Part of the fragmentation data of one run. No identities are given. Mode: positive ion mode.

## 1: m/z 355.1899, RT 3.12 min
* 95.0907 -- 97
* 106.0665 -- 90
* 116.0582 -- 99
* 121.0655 -- 118
* 124.0870 -- 100
* 131.0872 -- 109
* 134.0589 -- 104
* 136.0805 -- 130
* 145.0989 -- 111
* 151.0854 -- 126
* 167.0817 -- 100
* 171.1075 -- 95
* 173.0761 -- 97
* 173.1304 -- 102
* 174.0987 -- 93
* 177.0894 -- 154
* 182.0498 -- 95
* 185.1294 -- 133
* 186.1218 -- 114
* 201.1291 -- 118
* 208.1182 -- 135
* 218.2033 -- 102
* 227.0851 -- 104
* 246.1635 -- 100
* 263.0560 -- 92
* 275.1171 -- 106
* 312.2422 -- 113
* 325.1945 -- 125
* 329.1279 -- 106
* 329.1993 -- 128
* 332.1852 -- 99
* 335.1755 -- 95
* 337.1801 -- 159
* 353.1524 -- 327
* 353.1949 -- 358
* 355.1877 -- 999

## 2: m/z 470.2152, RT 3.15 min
* 91.0605 -- 550
* 96.9354 -- 611
* 97.0106 -- 622
* 102.0266 -- 611
* 125.0609 -- 642
* 131.0889 -- 571
* 135.0792 -- 774
* 140.0542 -- 561
* 145.0518 -- 663
* 145.1003 -- 540
* 147.0781 -- 611
* 151.0754 -- 968
* 154.0696 -- 693
* 156.0843 -- 540
* 166.0716 -- 754
* 171.0656 -- 632
* 185.0945 -- 897
* 213.1641 -- 540
* 237.0470 -- 550
* 250.1256 -- 938
* 263.1224 -- 774
* 289.1356 -- 723
* 290.1805 -- 611
* 296.0754 -- 571
* 306.2083 -- 561
* 343.1487 -- 591
* 347.1740 -- 550
* 389.1793 -- 673
* 390.2140 -- 723
* 392.1864 -- 693
* 408.2129 -- 836
* 427.1995 -- 622
* 450.2238 -- 703
* 455.2872 -- 897
* 467.1870 -- 886
* 467.2462 -- 999

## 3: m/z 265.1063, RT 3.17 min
* 96.9393 -- 65
* 109.0655 -- 96
* 122.0204 -- 60
* 124.9975 -- 67
* 134.0426 -- 67
* 137.0930 -- 62
* 137.9720 -- 64
* 138.0445 -- 64
* 144.9977 -- 65
* 145.0683 -- 62
* 155.0879 -- 91
* 169.0878 -- 63
* 180.0786 -- 119
* 182.1060 -- 65
* 187.0813 -- 62
* 187.1140 -- 57
* 188.0517 -- 73
* 190.0987 -- 65
* 193.0865 -- 57
* 195.0812 -- 64
* 196.1167 -- 59
* 196.8643 -- 67
* 197.0542 -- 61
* 197.1159 -- 272
* 198.1239 -- 100
* 199.0681 -- 59
* 207.1343 -- 99
* 223.1344 -- 101
* 225.0377 -- 68
* 226.1202 -- 80
* 230.1664 -- 59
* 250.0757 -- 57
* 263.1219 -- 70
* 263.1641 -- 64
* 263.2159 -- 256
* 265.1030 -- 999

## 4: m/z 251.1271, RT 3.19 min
* 62.9587 -- 65
* 99.9806 -- 71
* 107.0773 -- 63
* 117.0759 -- 72
* 119.0858 -- 66
* 123.0847 -- 69
* 132.0569 -- 66
* 135.0099 -- 63
* 140.0794 -- 71
* 143.0893 -- 68
* 157.0996 -- 69
* 162.9720 -- 122
* 163.1143 -- 71
* 166.0710 -- 75
* 167.0754 -- 77
* 175.0690 -- 69
* 177.0867 -- 69
* 189.1643 -- 65
* 195.1147 -- 78
* 199.0567 -- 77
* 208.0722 -- 66
* 209.0316 -- 65
* 216.1472 -- 78
* 217.1549 -- 71
* 220.1863 -- 74
* 221.0968 -- 71
* 225.0652 -- 69
* 226.0545 -- 74
* 231.1459 -- 80
* 233.1149 -- 86
* 235.0596 -- 103
* 235.0993 -- 81
* 247.0855 -- 65
* 249.1074 -- 103
* 249.1879 -- 78
* 251.1257 -- 999

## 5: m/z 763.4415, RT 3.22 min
* 107.0465 -- 98
* 149.0936 -- 83
* 164.0767 -- 91
* 185.0943 -- 75
* 231.1008 -- 68
* 248.1371 -- 83
* 289.1514 -- 77
* 301.1349 -- 77
* 351.1911 -- 75
* 355.1859 -- 78
* 357.1968 -- 77
* 359.2056 -- 110
* 363.1788 -- 74
* 377.2151 -- 70
* 385.1948 -- 77
* 389.1717 -- 72
* 392.1876 -- 99
* 394.2023 -- 68
* 401.1945 -- 90
* 407.2421 -- 130
* 413.2236 -- 119
* 423.2374 -- 120
* 425.2953 -- 66
* 427.2142 -- 92
* 431.2520 -- 84
* 437.2230 -- 87
* 440.6881 -- 67
* 591.8176 -- 71
* 609.3382 -- 68
* 703.4050 -- 142
* 704.4153 -- 88
* 745.4335 -- 74
* 760.4355 -- 70
* 761.3378 -- 77
* 761.4001 -- 143
* 763.4373 -- 999

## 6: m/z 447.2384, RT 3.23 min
* 108.0807 -- 98
* 111.0793 -- 141
* 132.9666 -- 101
* 139.0380 -- 110
* 143.0728 -- 113
* 150.0403 -- 99
* 159.0823 -- 157
* 176.0792 -- 98
* 187.1062 -- 148
* 223.1288 -- 138
* 231.0342 -- 101
* 232.1073 -- 117
* 245.1562 -- 157
* 247.0232 -- 103
* 256.8631 -- 105
* 265.1725 -- 99
* 269.1532 -- 112
* 273.1218 -- 110
* 283.1645 -- 160
* 289.1514 -- 183
* 301.2048 -- 112
* 339.1444 -- 103
* 340.6689 -- 106
* 343.1797 -- 221
* 352.6598 -- 99
* 355.1759 -- 103
* 356.1605 -- 120
* 361.1987 -- 103
* 367.1339 -- 138
* 370.2073 -- 125
* 390.2262 -- 120
* 401.2646 -- 117
* 444.2091 -- 108
* 444.2569 -- 112
* 445.2229 -- 228
* 447.2366 -- 999

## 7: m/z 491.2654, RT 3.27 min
* 97.0630 -- 119
* 105.0686 -- 125
* 109.0983 -- 111
* 139.0779 -- 115
* 140.0566 -- 109
* 151.0732 -- 111
* 152.0567 -- 143
* 163.1119 -- 137
* 173.1338 -- 117
* 182.1332 -- 117
* 205.0562 -- 113
* 223.0991 -- 123
* 228.1332 -- 129
* 237.1087 -- 121
* 244.1475 -- 199
* 315.1540 -- 129
* 316.1993 -- 111
* 316.2750 -- 119
* 329.2068 -- 125
* 335.1998 -- 109
* 359.8421 -- 113
* 366.1326 -- 121
* 371.2211 -- 251
* 372.2285 -- 177
* 401.2207 -- 129
* 407.2487 -- 121
* 408.2368 -- 127
* 411.1813 -- 115
* 431.2451 -- 255
* 471.2009 -- 157
* 488.2540 -- 149
* 489.1708 -- 169
* 489.2159 -- 117
* 489.2448 -- 280
* 489.2776 -- 145
* 491.2623 -- 999

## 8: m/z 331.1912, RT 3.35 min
* 106.0665 -- 115
* 107.0841 -- 143
* 109.1029 -- 107
* 120.0805 -- 112
* 140.0560 -- 110
* 149.0953 -- 82
* 150.0988 -- 85
* 153.0907 -- 110
* 158.0679 -- 93
* 159.1130 -- 91
* 161.8106 -- 86
* 163.1130 -- 91
* 169.0959 -- 86
* 174.0831 -- 82
* 175.0771 -- 86
* 177.0914 -- 80
* 187.0832 -- 97
* 187.1497 -- 85
* 199.1458 -- 85
* 215.1128 -- 132
* 215.1508 -- 83
* 225.0713 -- 85
* 227.1393 -- 83
* 241.1465 -- 102
* 257.1556 -- 83
* 271.1666 -- 124
* 272.1678 -- 102
* 274.2519 -- 110
* 287.1918 -- 80
* 291.2043 -- 102
* 300.2300 -- 999
* 301.2324 -- 333
* 306.1600 -- 86
* 312.2276 -- 174
* 329.1692 -- 289
* 331.1875 -- 280

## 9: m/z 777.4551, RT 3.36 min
* 145.1044 -- 98
* 149.0957 -- 139
* 189.1260 -- 119
* 247.1307 -- 115
* 258.1595 -- 119
* 305.1675 -- 98
* 323.1427 -- 93
* 349.2181 -- 98
* 372.0818 -- 91
* 375.2137 -- 138
* 379.1908 -- 124
* 381.1699 -- 135
* 382.2081 -- 98
* 383.1862 -- 116
* 385.1709 -- 104
* 399.1845 -- 90
* 407.2330 -- 141
* 408.0220 -- 93
* 413.1620 -- 118
* 413.1894 -- 110
* 423.2076 -- 161
* 425.2497 -- 94
* 429.2235 -- 93
* 431.1976 -- 93
* 453.2175 -- 116
* 499.3000 -- 99
* 545.2916 -- 112
* 555.3060 -- 90
* 604.2521 -- 130
* 623.3505 -- 144
* 718.4376 -- 164
* 760.4065 -- 98
* 761.4152 -- 130
* 775.3657 -- 90
* 775.4258 -- 158
* 777.4448 -- 999

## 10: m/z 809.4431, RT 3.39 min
* 109.1033 -- 231
* 114.0578 -- 130
* 191.1087 -- 132
* 193.1182 -- 212
* 240.0627 -- 123
* 245.1496 -- 134
* 263.1559 -- 128
* 271.0762 -- 154
* 271.1319 -- 147
* 273.1387 -- 184
* 296.1852 -- 136
* 315.1544 -- 180
* 317.1792 -- 123
* 357.1662 -- 149
* 375.2094 -- 231
* 381.2034 -- 197
* 383.1767 -- 151
* 388.1102 -- 121
* 393.1330 -- 147
* 403.2018 -- 143
* 407.2427 -- 173
* 417.2263 -- 331
* 423.2082 -- 188
* 454.1743 -- 249
* 455.2067 -- 121
* 460.2118 -- 134
* 489.2532 -- 128
* 499.0954 -- 134
* 499.2777 -- 123
* 499.3222 -- 132
* 571.9421 -- 125
* 749.3483 -- 151
* 749.4077 -- 147
* 805.4125 -- 186
* 807.3909 -- 186
* 809.4352 -- 999

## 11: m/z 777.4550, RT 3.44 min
* 50.9859 -- 103
* 163.1116 -- 165
* 169.1060 -- 114
* 184.0869 -- 110
* 211.1082 -- 106
* 213.0921 -- 106
* 260.1425 -- 103
* 262.1333 -- 110
* 280.1588 -- 118
* 303.0854 -- 105
* 307.0656 -- 106
* 344.1891 -- 130
* 370.2169 -- 180
* 373.1986 -- 244
* 375.2112 -- 298
* 377.2178 -- 135
* 387.2329 -- 120
* 390.2415 -- 134
* 393.2333 -- 147
* 401.2220 -- 135
* 408.2187 -- 145
* 417.2268 -- 139
* 428.1878 -- 139
* 430.2000 -- 205
* 434.1895 -- 112
* 441.2306 -- 105
* 513.2830 -- 166
* 547.3054 -- 170
* 575.2830 -- 108
* 623.3567 -- 157
* 664.3362 -- 106
* 718.4471 -- 114
* 773.4071 -- 122
* 774.4174 -- 161
* 775.3794 -- 174
* 777.4489 -- 999

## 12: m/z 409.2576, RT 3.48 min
* 121.0747 -- 77
* 128.0555 -- 80
* 137.0944 -- 83
* 147.0748 -- 99
* 153.0574 -- 80
* 154.0667 -- 115
* 163.1174 -- 76
* 173.1309 -- 83
* 189.1012 -- 78
* 202.1343 -- 80
* 208.0764 -- 122
* 231.1548 -- 74
* 237.1635 -- 74
* 238.0914 -- 82
* 282.1508 -- 112
* 300.1586 -- 80
* 304.1361 -- 100
* 305.1355 -- 80
* 310.1407 -- 80
* 340.1739 -- 251
* 350.1405 -- 87
* 351.2068 -- 78
* 356.1654 -- 101
* 357.1723 -- 91
* 358.1801 -- 144
* 359.2237 -- 100
* 372.1909 -- 97
* 382.7216 -- 87
* 389.1935 -- 83
* 390.2053 -- 299
* 391.2127 -- 105
* 406.2040 -- 178
* 406.2561 -- 92
* 407.2382 -- 474
* 407.7162 -- 81
* 409.2545 -- 999

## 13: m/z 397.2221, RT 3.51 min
* 74.0711 -- 471
* 116.1118 -- 479
* 121.0639 -- 390
* 123.0825 -- 390
* 137.0630 -- 487
* 144.0910 -- 398
* 147.0799 -- 487
* 175.0770 -- 447
* 177.0364 -- 479
* 186.0458 -- 398
* 195.1092 -- 471
* 205.0972 -- 634
* 210.0982 -- 431
* 221.1028 -- 431
* 223.0930 -- 658
* 223.1414 -- 431
* 226.8452 -- 438
* 227.1501 -- 438
* 227.1901 -- 487
* 237.1208 -- 431
* 241.7989 -- 504
* 245.1124 -- 398
* 253.1191 -- 544
* 261.1003 -- 406
* 280.1424 -- 414
* 314.1747 -- 804
* 317.2075 -- 414
* 319.1959 -- 487
* 326.6800 -- 406
* 336.7275 -- 536
* 339.1879 -- 698
* 341.2125 -- 544
* 350.0369 -- 414
* 358.2014 -- 520
* 395.2072 -- 999
* 395.6785 -- 544

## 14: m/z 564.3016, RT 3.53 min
* 109.0657 -- 26
* 166.0789 -- 23
* 174.1014 -- 23
* 177.0921 -- 25
* 205.1230 -- 23
* 207.1375 -- 50
* 215.1508 -- 23
* 223.0872 -- 23
* 231.1552 -- 23
* 235.1270 -- 34
* 248.1035 -- 27
* 274.1606 -- 31
* 293.1083 -- 25
* 302.1649 -- 23
* 306.1287 -- 24
* 326.1875 -- 34
* 339.2084 -- 32
* 345.1640 -- 36
* 358.2198 -- 999
* 359.2214 -- 243
* 360.2214 -- 79
* 376.2370 -- 31
* 377.2404 -- 32
* 396.6849 -- 25
* 405.1410 -- 26
* 407.2227 -- 24
* 416.7237 -- 27
* 491.3099 -- 25
* 516.1817 -- 26
* 543.2419 -- 26
* 546.2426 -- 27
* 561.2902 -- 23
* 561.3245 -- 50
* 562.2762 -- 76
* 562.3367 -- 39
* 564.2977 -- 238

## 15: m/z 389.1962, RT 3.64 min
* 91.0549 -- 81
* 140.9902 -- 77
* 145.0994 -- 85
* 161.0929 -- 90
* 166.0659 -- 85
* 179.0760 -- 85
* 189.0494 -- 77
* 191.0670 -- 185
* 204.0817 -- 118
* 216.0826 -- 109
* 217.0798 -- 114
* 219.1068 -- 75
* 232.1196 -- 155
* 233.1717 -- 94
* 257.0799 -- 111
* 271.1419 -- 77
* 272.1095 -- 87
* 274.1163 -- 95
* 281.1226 -- 75
* 306.0310 -- 88
* 313.1864 -- 77
* 334.1614 -- 80
* 335.8042 -- 81
* 340.1698 -- 152
* 341.1826 -- 91
* 342.1872 -- 219
* 343.1837 -- 99
* 361.2060 -- 82
* 372.1973 -- 330
* 373.1972 -- 107
* 374.2128 -- 999
* 375.2119 -- 183
* 383.1738 -- 77
* 387.1843 -- 119
* 387.2098 -- 314
* 389.1923 -- 469

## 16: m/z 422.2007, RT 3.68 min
* 107.0514 -- 51
* 113.0273 -- 42
* 135.0282 -- 42
* 153.0957 -- 46
* 157.0686 -- 45
* 161.0980 -- 168
* 171.1076 -- 48
* 173.0961 -- 70
* 180.0862 -- 69
* 187.0708 -- 42
* 188.0575 -- 45
* 194.0632 -- 96
* 195.1105 -- 43
* 201.0616 -- 46
* 242.1273 -- 56
* 251.1248 -- 48
* 257.3099 -- 48
* 263.1545 -- 49
* 279.1043 -- 58
* 286.1416 -- 43
* 300.1561 -- 59
* 347.1780 -- 44
* 354.1533 -- 61
* 355.1877 -- 80
* 356.1992 -- 60
* 366.1974 -- 47
* 372.1663 -- 80
* 373.2387 -- 61
* 390.2025 -- 45
* 391.2212 -- 49
* 405.2234 -- 49
* 406.2378 -- 45
* 419.2054 -- 45
* 419.2399 -- 86
* 420.2210 -- 57
* 422.1965 -- 999

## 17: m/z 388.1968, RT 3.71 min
* 65.0766 -- 555
* 97.0707 -- 487
* 111.1078 -- 427
* 132.0387 -- 581
* 134.1003 -- 512
* 145.1087 -- 461
* 147.1145 -- 452
* 149.0253 -- 657
* 152.0540 -- 461
* 167.0368 -- 657
* 173.0315 -- 657
* 176.1161 -- 444
* 191.0770 -- 487
* 196.1336 -- 461
* 199.0725 -- 427
* 203.1353 -- 598
* 211.0686 -- 487
* 216.0798 -- 615
* 223.0931 -- 555
* 229.0870 -- 435
* 231.0964 -- 461
* 231.2200 -- 452
* 244.9971 -- 427
* 248.1159 -- 495
* 269.2183 -- 495
* 288.2280 -- 435
* 288.8838 -- 435
* 290.0453 -- 444
* 303.1188 -- 751
* 333.1744 -- 529
* 340.1736 -- 854
* 344.1932 -- 700
* 373.1973 -- 777
* 374.2096 -- 717
* 386.1993 -- 999
* 388.1922 -- 487

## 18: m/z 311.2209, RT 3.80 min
* 98.9762 -- 115
* 99.0416 -- 94
* 109.0262 -- 92
* 127.0381 -- 178
* 129.1006 -- 88
* 130.0793 -- 109
* 154.0674 -- 92
* 157.0661 -- 96
* 157.1035 -- 105
* 161.0556 -- 96
* 168.0881 -- 92
* 176.0792 -- 109
* 179.0415 -- 107
* 179.0867 -- 101
* 181.1016 -- 107
* 181.1247 -- 115
* 186.0758 -- 113
* 187.0762 -- 121
* 203.1127 -- 103
* 205.9705 -- 96
* 211.1150 -- 105
* 213.0250 -- 103
* 218.1093 -- 117
* 219.1334 -- 117
* 231.1673 -- 117
* 233.1475 -- 90
* 235.1483 -- 94
* 249.0480 -- 92
* 249.1527 -- 128
* 252.0249 -- 94
* 257.1215 -- 111
* 260.1044 -- 113
* 261.1390 -- 90
* 279.1375 -- 140
* 309.1282 -- 109
* 311.2192 -- 999

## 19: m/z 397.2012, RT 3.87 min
* 116.0625 -- 683
* 119.0837 -- 708
* 159.1260 -- 683
* 168.0794 -- 721
* 196.1057 -- 607
* 197.1047 -- 658
* 203.1425 -- 595
* 210.0953 -- 746
* 212.0354 -- 595
* 216.1092 -- 595
* 223.1613 -- 708
* 225.0831 -- 645
* 225.1339 -- 759
* 228.0459 -- 632
* 228.0849 -- 632
* 231.1248 -- 620
* 235.1085 -- 607
* 235.1299 -- 595
* 237.1698 -- 746
* 244.1411 -- 607
* 251.1535 -- 999
* 254.0961 -- 696
* 265.1680 -- 784
* 278.2103 -- 595
* 279.1212 -- 746
* 291.1649 -- 670
* 292.1808 -- 645
* 293.1515 -- 860
* 301.1519 -- 746
* 305.1928 -- 595
* 312.2034 -- 658
* 312.7030 -- 620
* 314.1864 -- 746
* 317.1673 -- 607
* 378.1956 -- 607
* 389.1992 -- 873

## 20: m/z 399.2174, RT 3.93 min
* 74.0952 -- 55
* 85.0075 -- 51
* 107.0506 -- 51
* 117.0694 -- 46
* 133.0974 -- 78
* 143.0823 -- 68
* 156.0699 -- 48
* 157.1020 -- 47
* 157.1733 -- 46
* 161.1010 -- 52
* 165.0903 -- 87
* 180.0976 -- 46
* 219.1023 -- 79
* 231.1007 -- 90
* 234.2062 -- 48
* 239.1110 -- 53
* 244.0013 -- 50
* 247.1545 -- 46
* 249.1076 -- 63
* 262.1273 -- 62
* 276.1925 -- 46
* 284.1642 -- 50
* 287.1553 -- 51
* 289.1377 -- 82
* 292.1839 -- 62
* 300.1823 -- 57
* 305.1652 -- 46
* 319.2266 -- 52
* 326.1804 -- 50
* 337.2158 -- 49
* 341.2108 -- 52
* 355.2358 -- 57
* 370.2042 -- 51
* 372.7005 -- 49
* 396.2252 -- 48
* 399.2138 -- 999

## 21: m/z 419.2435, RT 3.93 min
* 119.0864 -- 130
* 121.0902 -- 100
* 122.0602 -- 99
* 125.0956 -- 100
* 143.0894 -- 100
* 154.1222 -- 151
* 158.1079 -- 119
* 169.0545 -- 95
* 170.1286 -- 102
* 177.1080 -- 108
* 197.1300 -- 99
* 206.0973 -- 134
* 207.0945 -- 214
* 208.0790 -- 136
* 230.0993 -- 108
* 238.1241 -- 95
* 243.1316 -- 97
* 253.0559 -- 95
* 253.1034 -- 95
* 269.1858 -- 102
* 293.1585 -- 108
* 302.0369 -- 110
* 309.1689 -- 102
* 323.6655 -- 126
* 340.1808 -- 112
* 351.1961 -- 99
* 356.1593 -- 153
* 357.2003 -- 110
* 358.1825 -- 102
* 375.1751 -- 104
* 390.2082 -- 130
* 400.2174 -- 102
* 416.2525 -- 110
* 417.2227 -- 257
* 417.2689 -- 104
* 419.2391 -- 999

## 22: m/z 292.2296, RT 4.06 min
* 105.0706 -- 80
* 107.0474 -- 110
* 107.9627 -- 104
* 110.0583 -- 78
* 111.0465 -- 125
* 119.0837 -- 93
* 124.0737 -- 87
* 131.0822 -- 106
* 133.0377 -- 85
* 133.0607 -- 78
* 136.9851 -- 82
* 137.0970 -- 83
* 138.0915 -- 85
* 142.1224 -- 85
* 145.0578 -- 91
* 146.0928 -- 85
* 147.0590 -- 95
* 150.1304 -- 78
* 153.0587 -- 78
* 158.1053 -- 102
* 159.1162 -- 118
* 160.1351 -- 390
* 166.1190 -- 195
* 173.1321 -- 82
* 200.1313 -- 89
* 207.1088 -- 85
* 209.0121 -- 83
* 219.1363 -- 142
* 237.7618 -- 97
* 238.1763 -- 123
* 273.1678 -- 80
* 274.2098 -- 138
* 275.1086 -- 87
* 275.1548 -- 82
* 280.1292 -- 82
* 292.2261 -- 999

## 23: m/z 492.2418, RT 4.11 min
* 91.0551 -- 44
* 93.0543 -- 44
* 109.1145 -- 54
* 139.0358 -- 53
* 152.0560 -- 46
* 159.1157 -- 46
* 165.0164 -- 47
* 187.1173 -- 51
* 201.1295 -- 44
* 202.1179 -- 86
* 204.1212 -- 46
* 214.0257 -- 48
* 217.1294 -- 48
* 219.1072 -- 49
* 234.1335 -- 53
* 244.1292 -- 46
* 245.0599 -- 52
* 253.1520 -- 49
* 261.0783 -- 57
* 263.1469 -- 44
* 273.1386 -- 49
* 274.8913 -- 52
* 279.1146 -- 45
* 282.1285 -- 51
* 287.1112 -- 46
* 295.1250 -- 45
* 325.1321 -- 46
* 325.9545 -- 50
* 378.1073 -- 54
* 414.1889 -- 55
* 458.1383 -- 47
* 464.2374 -- 48
* 483.2183 -- 45
* 490.2170 -- 118
* 490.2725 -- 73
* 492.2396 -- 999

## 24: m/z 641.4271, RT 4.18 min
* 117.0768 -- 86
* 146.0977 -- 84
* 153.0538 -- 95
* 171.1232 -- 107
* 195.0399 -- 86
* 201.0954 -- 107
* 208.1154 -- 84
* 212.1284 -- 105
* 215.1450 -- 107
* 230.1698 -- 84
* 237.0842 -- 88
* 259.0335 -- 82
* 262.1370 -- 99
* 273.1777 -- 94
* 277.0731 -- 82
* 280.0860 -- 94
* 294.2296 -- 86
* 298.2442 -- 82
* 307.2057 -- 123
* 308.1657 -- 107
* 316.2113 -- 88
* 326.2200 -- 99
* 351.1888 -- 90
* 387.2404 -- 88
* 395.1620 -- 86
* 488.2268 -- 88
* 499.3316 -- 97
* 547.3436 -- 92
* 548.2753 -- 123
* 561.1326 -- 90
* 562.2364 -- 94
* 563.2134 -- 129
* 592.2195 -- 97
* 626.3690 -- 107
* 639.3049 -- 135
* 641.4229 -- 999

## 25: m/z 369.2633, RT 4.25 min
* 98.0321 -- 125
* 109.1027 -- 64
* 137.1368 -- 86
* 161.0951 -- 88
* 173.0816 -- 65
* 180.1165 -- 65
* 183.0935 -- 65
* 189.1318 -- 70
* 207.0919 -- 64
* 211.1210 -- 62
* 213.1356 -- 62
* 225.1164 -- 124
* 226.1497 -- 88
* 245.1315 -- 77
* 245.2187 -- 65
* 254.1849 -- 184
* 255.1602 -- 98
* 269.1386 -- 77
* 269.1644 -- 65
* 273.1912 -- 92
* 283.1855 -- 114
* 289.1743 -- 206
* 295.1868 -- 700
* 295.2275 -- 66
* 295.7886 -- 70
* 296.1868 -- 91
* 297.1996 -- 92
* 330.2081 -- 67
* 335.6589 -- 71
* 336.1621 -- 80
* 337.1579 -- 94
* 349.2357 -- 93
* 351.2509 -- 92
* 367.1844 -- 103
* 367.2515 -- 160
* 369.2603 -- 999

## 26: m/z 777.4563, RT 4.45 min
* 180.0815 -- 90
* 192.1129 -- 93
* 231.1386 -- 85
* 239.1406 -- 93
* 266.0244 -- 85
* 270.1230 -- 95
* 273.1432 -- 149
* 313.1819 -- 92
* 331.1932 -- 84
* 335.1809 -- 88
* 345.2390 -- 159
* 346.2344 -- 87
* 356.1928 -- 85
* 370.2098 -- 85
* 374.2119 -- 84
* 377.2332 -- 106
* 382.2293 -- 85
* 401.2188 -- 116
* 421.2369 -- 185
* 424.2367 -- 84
* 439.2517 -- 138
* 451.2265 -- 97
* 458.2289 -- 113
* 461.2524 -- 92
* 467.2879 -- 87
* 471.2525 -- 85
* 511.2196 -- 98
* 522.7569 -- 92
* 554.2936 -- 84
* 717.3944 -- 85
* 727.3959 -- 129
* 749.4031 -- 121
* 759.4368 -- 100
* 774.3709 -- 106
* 775.4298 -- 575
* 777.4467 -- 999

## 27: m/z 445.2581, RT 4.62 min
* 139.1342 -- 77
* 141.0517 -- 75
* 156.0898 -- 82
* 167.0808 -- 87
* 175.1138 -- 82
* 181.1192 -- 89
* 188.0546 -- 95
* 197.1886 -- 82
* 198.0906 -- 104
* 201.1122 -- 102
* 213.1266 -- 75
* 214.1272 -- 80
* 227.1002 -- 78
* 229.1412 -- 75
* 237.1300 -- 77
* 249.0793 -- 75
* 252.0880 -- 98
* 268.1678 -- 75
* 289.1309 -- 89
* 290.1639 -- 91
* 297.1795 -- 84
* 309.0571 -- 91
* 317.1674 -- 86
* 338.2230 -- 91
* 340.1583 -- 91
* 384.2069 -- 86
* 385.2368 -- 77
* 387.2245 -- 80
* 392.1472 -- 80
* 400.1957 -- 78
* 415.1924 -- 102
* 438.2387 -- 80
* 442.3020 -- 84
* 443.2343 -- 190
* 443.6760 -- 84
* 445.2563 -- 999

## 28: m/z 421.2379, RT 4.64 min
* 109.1001 -- 43
* 119.0858 -- 40
* 149.0177 -- 40
* 173.0969 -- 62
* 183.0528 -- 43
* 193.1169 -- 69
* 197.1354 -- 50
* 205.0801 -- 45
* 217.1608 -- 41
* 227.1371 -- 43
* 254.0604 -- 46
* 255.1051 -- 42
* 310.1636 -- 44
* 331.2281 -- 47
* 333.1900 -- 44
* 340.1729 -- 40
* 341.2051 -- 49
* 359.2289 -- 54
* 359.6605 -- 43
* 361.1399 -- 52
* 361.1775 -- 83
* 363.2437 -- 47
* 369.2005 -- 47
* 369.7054 -- 50
* 374.2145 -- 137
* 375.1513 -- 45
* 375.2309 -- 74
* 376.2012 -- 50
* 380.2457 -- 60
* 382.0214 -- 42
* 384.1482 -- 52
* 390.2129 -- 49
* 400.2706 -- 43
* 419.1638 -- 43
* 419.2229 -- 131
* 421.2346 -- 999

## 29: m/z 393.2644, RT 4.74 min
* 77.0380 -- 105
* 111.0828 -- 103
* 121.0969 -- 88
* 150.0335 -- 76
* 159.0729 -- 82
* 167.0719 -- 72
* 171.0894 -- 84
* 177.0604 -- 72
* 185.0917 -- 82
* 191.0360 -- 74
* 195.9805 -- 96
* 197.0854 -- 91
* 207.0059 -- 76
* 220.0862 -- 105
* 253.1923 -- 84
* 265.1424 -- 94
* 265.1878 -- 81
* 269.2447 -- 77
* 282.1517 -- 79
* 283.1287 -- 89
* 306.1324 -- 86
* 323.1826 -- 74
* 332.1719 -- 76
* 359.1894 -- 79
* 359.2186 -- 120
* 360.2161 -- 82
* 360.2538 -- 79
* 372.9159 -- 122
* 373.2427 -- 86
* 374.2037 -- 89
* 374.2623 -- 81
* 375.2509 -- 96
* 390.2975 -- 74
* 391.2039 -- 76
* 391.2474 -- 98
* 393.2598 -- 999

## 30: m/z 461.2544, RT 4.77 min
* 113.1289 -- 62
* 252.1008 -- 76
* 284.0871 -- 57
* 303.1587 -- 61
* 305.2205 -- 67
* 318.1430 -- 112
* 335.6586 -- 55
* 343.1949 -- 57
* 344.1380 -- 79
* 344.2045 -- 70
* 358.0924 -- 57
* 362.1446 -- 62
* 364.1512 -- 69
* 365.1432 -- 58
* 383.2174 -- 75
* 383.7158 -- 68
* 387.2325 -- 73
* 393.2469 -- 67
* 395.2740 -- 75
* 399.2180 -- 70
* 401.2223 -- 85
* 403.2005 -- 87
* 413.2429 -- 63
* 428.1855 -- 58
* 429.2216 -- 518
* 430.2265 -- 55
* 431.2409 -- 60
* 441.3359 -- 61
* 442.2295 -- 57
* 443.2359 -- 93
* 444.2457 -- 73
* 455.2328 -- 57
* 458.2555 -- 60
* 458.2893 -- 55
* 459.2300 -- 154
* 461.2520 -- 999

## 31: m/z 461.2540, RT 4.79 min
* 98.0911 -- 61
* 131.0914 -- 61
* 133.0974 -- 61
* 135.0794 -- 112
* 145.0578 -- 64
* 149.0934 -- 122
* 164.0715 -- 71
* 168.0919 -- 71
* 173.0997 -- 67
* 179.1160 -- 63
* 223.0960 -- 68
* 253.1636 -- 62
* 263.1271 -- 62
* 265.1227 -- 73
* 268.1093 -- 62
* 287.0384 -- 74
* 287.1242 -- 95
* 318.1407 -- 92
* 321.8598 -- 90
* 343.1862 -- 253
* 353.2167 -- 63
* 356.1591 -- 63
* 360.1969 -- 100
* 365.2039 -- 74
* 368.6732 -- 64
* 369.2007 -- 62
* 374.2047 -- 162
* 403.2082 -- 76
* 429.2253 -- 326
* 430.2268 -- 123
* 431.2303 -- 95
* 443.2383 -- 75
* 444.2383 -- 139
* 445.1403 -- 75
* 459.2314 -- 175
* 461.2507 -- 999

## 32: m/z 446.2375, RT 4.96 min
* 105.0746 -- 13
* 119.0857 -- 13
* 131.0661 -- 12
* 158.9923 -- 12
* 188.1037 -- 13
* 189.1204 -- 16
* 192.9826 -- 13
* 207.1416 -- 11
* 233.1927 -- 11
* 238.1330 -- 13
* 246.8883 -- 12
* 256.1837 -- 15
* 268.1674 -- 15
* 281.1558 -- 11
* 314.8709 -- 12
* 315.1889 -- 12
* 317.6706 -- 16
* 321.1600 -- 13
* 324.2311 -- 12
* 336.2300 -- 30
* 337.2298 -- 27
* 352.2594 -- 12
* 358.1974 -- 11
* 359.2679 -- 13
* 379.2255 -- 12
* 383.1462 -- 14
* 383.2260 -- 21
* 386.1948 -- 20
* 392.2572 -- 12
* 396.2193 -- 12
* 406.2669 -- 13
* 408.6894 -- 11
* 438.7176 -- 14
* 442.1886 -- 12
* 444.2455 -- 29
* 446.2339 -- 999

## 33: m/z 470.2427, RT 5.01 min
* 149.1004 -- 105
* 153.0566 -- 96
* 156.0827 -- 109
* 165.1693 -- 89
* 167.0716 -- 93
* 182.1248 -- 95
* 221.1203 -- 91
* 235.1322 -- 95
* 239.0983 -- 87
* 246.1351 -- 100
* 267.1353 -- 178
* 285.1107 -- 89
* 289.1757 -- 177
* 300.0818 -- 111
* 301.1101 -- 95
* 302.1056 -- 125
* 307.1963 -- 111
* 321.1485 -- 175
* 332.1594 -- 93
* 350.2079 -- 98
* 355.1564 -- 155
* 357.2605 -- 95
* 369.1568 -- 351
* 369.2049 -- 148
* 370.1613 -- 109
* 371.1454 -- 111
* 374.2152 -- 91
* 376.2454 -- 457
* 377.2462 -- 164
* 398.0291 -- 100
* 408.2206 -- 280
* 409.2212 -- 132
* 421.1119 -- 109
* 448.7118 -- 103
* 468.2343 -- 171
* 470.2372 -- 999

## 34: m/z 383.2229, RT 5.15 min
* 105.0747 -- 495
* 137.9792 -- 371
* 140.0512 -- 486
* 145.1009 -- 407
* 155.1091 -- 407
* 167.0805 -- 469
* 175.1149 -- 486
* 205.0829 -- 371
* 217.0904 -- 380
* 222.1338 -- 380
* 227.1811 -- 548
* 230.2028 -- 389
* 230.8888 -- 362
* 269.2215 -- 407
* 273.1150 -- 398
* 277.0993 -- 424
* 279.1239 -- 442
* 304.1260 -- 407
* 314.1758 -- 416
* 317.8411 -- 398
* 319.1269 -- 407
* 320.1943 -- 371
* 327.2321 -- 999
* 329.1126 -- 416
* 330.7249 -- 416
* 341.2051 -- 433
* 342.0696 -- 371
* 343.1822 -- 362
* 354.6843 -- 380
* 360.1627 -- 416
* 363.2476 -- 416
* 368.6501 -- 495
* 374.7201 -- 477
* 375.2520 -- 469
* 381.2109 -- 389
* 383.2181 -- 566

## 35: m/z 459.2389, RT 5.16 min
* 145.1033 -- 76
* 147.0976 -- 90
* 147.1193 -- 86
* 155.0843 -- 86
* 156.0400 -- 92
* 186.9863 -- 102
* 210.1040 -- 80
* 235.1360 -- 89
* 250.1159 -- 116
* 268.1385 -- 77
* 285.1950 -- 77
* 287.1291 -- 87
* 288.1367 -- 79
* 290.1474 -- 96
* 299.1968 -- 77
* 311.1880 -- 83
* 321.1699 -- 81
* 329.1740 -- 77
* 331.1485 -- 103
* 339.1923 -- 156
* 345.2093 -- 83
* 348.8650 -- 80
* 350.2045 -- 76
* 360.9073 -- 79
* 362.2432 -- 102
* 379.2637 -- 81
* 383.2361 -- 83
* 383.8870 -- 81
* 399.2125 -- 233
* 400.2144 -- 80
* 417.2030 -- 106
* 427.1480 -- 89
* 439.2454 -- 105
* 441.2227 -- 143
* 457.2550 -- 377
* 459.2368 -- 999

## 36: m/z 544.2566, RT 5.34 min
* 125.0576 -- 33
* 149.0957 -- 34
* 152.1066 -- 28
* 165.0671 -- 29
* 174.9215 -- 31
* 177.0922 -- 51
* 196.1656 -- 34
* 201.0500 -- 30
* 206.0616 -- 29
* 217.0837 -- 46
* 331.1507 -- 96
* 347.2088 -- 33
* 350.1574 -- 45
* 353.1154 -- 29
* 380.1718 -- 45
* 421.7395 -- 33
* 426.0749 -- 30
* 427.5057 -- 29
* 438.3884 -- 37
* 438.8052 -- 29
* 444.2022 -- 36
* 480.5084 -- 32
* 481.0015 -- 31
* 481.2852 -- 36
* 498.4874 -- 59
* 499.1777 -- 47
* 500.9956 -- 31
* 506.2122 -- 30
* 507.5006 -- 35
* 511.1273 -- 33
* 511.2983 -- 29
* 528.2890 -- 55
* 536.2896 -- 31
* 541.2622 -- 30
* 542.2548 -- 39
* 544.2516 -- 999

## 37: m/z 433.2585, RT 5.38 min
* 110.0342 -- 121
* 138.0376 -- 127
* 156.0414 -- 168
* 169.0464 -- 182
* 171.0813 -- 112
* 182.0485 -- 129
* 201.0867 -- 116
* 224.0991 -- 376
* 264.1319 -- 153
* 265.1035 -- 999
* 291.0968 -- 123
* 297.1312 -- 129
* 303.2412 -- 180
* 306.1826 -- 204
* 307.1811 -- 147
* 313.1667 -- 123
* 332.1269 -- 127
* 332.6567 -- 114
* 347.1876 -- 204
* 348.6715 -- 106
* 349.1994 -- 112
* 355.1507 -- 131
* 357.1902 -- 161
* 360.1361 -- 108
* 361.6674 -- 127
* 366.1931 -- 108
* 373.1805 -- 118
* 377.2245 -- 180
* 380.7060 -- 118
* 387.0362 -- 125
* 401.7107 -- 110
* 415.2419 -- 212
* 422.2344 -- 116
* 422.7497 -- 121
* 431.2755 -- 329
* 433.2540 -- 605

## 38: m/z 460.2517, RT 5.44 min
* 57.9703 -- 100
* 156.0379 -- 164
* 162.1042 -- 79
* 165.0672 -- 79
* 170.0625 -- 76
* 186.0973 -- 87
* 210.0887 -- 82
* 249.1608 -- 74
* 251.0850 -- 76
* 252.1006 -- 82
* 254.1542 -- 159
* 261.0970 -- 90
* 263.2367 -- 74
* 266.0340 -- 76
* 269.1366 -- 79
* 282.1813 -- 82
* 284.1799 -- 74
* 288.1839 -- 72
* 296.1681 -- 85
* 310.1215 -- 85
* 323.1964 -- 82
* 323.2321 -- 79
* 332.1923 -- 118
* 334.1794 -- 77
* 362.2165 -- 77
* 383.2187 -- 99
* 399.2415 -- 76
* 401.1893 -- 192
* 403.6837 -- 82
* 422.1526 -- 82
* 423.2492 -- 72
* 429.7473 -- 84
* 441.2988 -- 79
* 442.2223 -- 76
* 457.2618 -- 186
* 460.2485 -- 999

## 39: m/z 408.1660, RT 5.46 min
* 109.0635 -- 35
* 127.0754 -- 33
* 155.0718 -- 33
* 156.0376 -- 70
* 164.0433 -- 31
* 169.0446 -- 57
* 203.0954 -- 32
* 211.0906 -- 64
* 223.1166 -- 33
* 239.0964 -- 42
* 240.1344 -- 159
* 243.1416 -- 33
* 263.2338 -- 54
* 264.0542 -- 58
* 269.1340 -- 62
* 270.1365 -- 31
* 279.1039 -- 33
* 281.1370 -- 71
* 282.1190 -- 41
* 309.2178 -- 33
* 311.6900 -- 33
* 318.2562 -- 35
* 323.2249 -- 37
* 333.2024 -- 45
* 352.7004 -- 37
* 356.2108 -- 32
* 357.2036 -- 46
* 370.2068 -- 31
* 390.7293 -- 33
* 393.2610 -- 43
* 405.2540 -- 52
* 406.1322 -- 39
* 406.2297 -- 35
* 406.2601 -- 71
* 406.2942 -- 55
* 408.1637 -- 999

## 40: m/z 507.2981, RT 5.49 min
* 105.0664 -- 98
* 129.0664 -- 90
* 134.0956 -- 110
* 139.0729 -- 106
* 153.0548 -- 184
* 156.0970 -- 104
* 159.1152 -- 96
* 163.1116 -- 94
* 167.0727 -- 92
* 168.0786 -- 278
* 170.0857 -- 98
* 173.0942 -- 163
* 195.1396 -- 98
* 197.0803 -- 123
* 198.0893 -- 114
* 205.1279 -- 198
* 207.0884 -- 121
* 217.9943 -- 104
* 224.1522 -- 102
* 228.1869 -- 96
* 235.1265 -- 145
* 240.8804 -- 102
* 247.0978 -- 92
* 251.9013 -- 92
* 255.1303 -- 102
* 331.1554 -- 172
* 335.1513 -- 102
* 347.1826 -- 580
* 352.2070 -- 108
* 358.1483 -- 100
* 379.2068 -- 999
* 380.2150 -- 257
* 431.2253 -- 98
* 505.2664 -- 118
* 505.3109 -- 143
* 505.7687 -- 106

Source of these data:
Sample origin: Cyanobacteria
Instrument: maXis
Preparation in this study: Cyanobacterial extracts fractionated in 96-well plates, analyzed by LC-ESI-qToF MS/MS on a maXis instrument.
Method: LC-ESI-qToF MS/MS, maXis
Title: Cyanobacteria
